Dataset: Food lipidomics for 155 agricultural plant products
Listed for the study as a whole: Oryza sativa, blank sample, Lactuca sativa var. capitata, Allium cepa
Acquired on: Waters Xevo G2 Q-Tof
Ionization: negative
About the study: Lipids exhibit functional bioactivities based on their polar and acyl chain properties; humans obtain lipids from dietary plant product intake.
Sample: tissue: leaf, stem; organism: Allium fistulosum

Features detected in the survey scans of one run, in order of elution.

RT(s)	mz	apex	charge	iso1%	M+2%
782	324.7158	2.0e2	-	-	-
782	146.9569	5.2e2	-	-	-
782	221.8400	3.4e2	-	-	-
783	671.4565	5.4e2	1	34	-
783	304.9145	4.9e2	-	-	-
783	318.7237	1.8e2	-	-	-
783	182.8378	4.5e2	-	-	-
783	144.8820	3.1e2	-	-	-
783	146.9681	2.7e2	-	-	-
784	189.8571	2.9e2	-	-	-
784	696.4670	2.4e2	-	-	-
785	182.8959	1.8e2	-	-	-
785	130.9633	3.4e2	-	-	-
785	160.8444	5.4e2	-	-	-
786	180.9201	3.9e2	-	-	-
786	210.9455	3.5e2	-	-	-
786	221.8422	3.2e2	-	-	-
786	107.0244	2.2e2	-	-	-
786	180.9250	6.9e2	-	-	-
786	189.8577	2.3e2	-	-	-
786	106.0370	2.2e2	-	-	-
787	320.7192	4.9e2	-	-	-
787	187.8618	2.1e2	-	-	-
787	669.4480	6.4e2	-	-	-
787	123.0558	3.5e2	-	-	-
787	671.4678	3.8e2	-	-	-
787	146.9407	2.1e2	-	-	-
789	210.9517	2.8e2	-	-	-
789	174.9564	7.1e2	-	-	-
789	162.8395	5.6e2	-	-	-
789	322.7192	4.2e2	-	-	-
789	669.4607	3.4e2	-	-	-
789	130.9661	2.9e2	-	-	-
789	174.9536	7.8e2	-	-	-
789	219.8475	4.6e2	-	-	-
789	146.9607	2.9e2	-	-	-
790	276.7359	3.1e2	-	-	-
790	672.4658	2.2e2	-	-	-
790	182.9216	4.9e2	-	-	-
790	320.7185	4.7e2	-	-	-
790	671.4597	2.9e2	-	-	-
790	318.7206	1.8e2	-	-	-
791	106.0395	2.4e2	-	-	-
791	252.9980	2.0e2	-	-	-
791	178.9784	1.9e2	-	-	-
791	146.9655	1.8e2	-	-	-
791	695.4637	4.6e2	-	-	-
791	691.4389	1.8e2	-	-	-
791	169.8779	3.8e2	-	-	-
791	142.8805	2.5e2	-	-	-
792	219.8430	3.1e2	-	-	-
792	221.8413	2.6e2	-	-	-
792	669.4479	2.6e2	-	-	-
792	134.8646	7.5e2	-	-	-
792	187.8637	2.6e2	-	-	-
792	187.8602	2.5e2	-	-	-
793	276.7398	3.1e2	-	-	-
793	228.9715	1.8e2	-	-	-
793	691.4270	6.1e2	-	-	-
793	136.8641	3.6e2	-	-	-
793	144.8831	2.6e2	-	-	-
793	141.8700	1.9e2	-	-	-
794	180.9233	8.0e2	-	-	-
794	210.9484	4.0e2	-	-	-
794	226.9481	3.1e2	-	-	-
794	324.7090	2.5e2	-	-	-
794	160.8392	2.7e2	-	-	-
794	130.9646	2.1e2	-	-	-
794	107.0246	3.2e2	-	-	-
795	182.8368	1.8e2	-	-	-
795	136.8584	5.2e2	-	-	-
795	162.8382	2.0e2	-	-	-
796	669.4535	3.1e2	-	-	-
796	671.4715	2.7e2	-	-	-
796	320.7112	3.2e2	-	-	-
796	146.9653	2.3e2	-	-	-
797	299.0068	2.9e2	-	-	-
797	142.8829	2.5e2	-	-	-
797	210.9008	2.6e2	-	-	-
797	232.7673	4.9e2	-	-	-
797	234.7640	2.7e2	-	-	-
798	210.9506	4.7e2	-	-	-
798	206.9770	3.4e2	-	-	-
798	322.7196	3.1e2	-	-	-
798	210.8921	2.9e2	-	-	-
798	162.8428	2.6e2	-	-	-
798	189.8637	2.4e2	-	-	-
798	669.4549	3.5e2	-	-	-
799	322.7143	7.0e2	-	-	-
799	160.8438	4.7e2	-	-	-
799	276.7402	3.6e2	-	-	-
799	206.9770	3.4e2	-	-	-
799	106.0401	2.4e2	-	-	-
799	146.9642	2.3e2	-	-	-
799	205.9366	3.0e2	-	-	-
799	174.9548	4.0e2	-	-	-
799	695.4590	2.8e2	-	-	-
799	219.8491	2.2e2	-	-	-
799	203.9370	1.9e2	-	-	-
800	219.8429	2.4e2	-	-	-
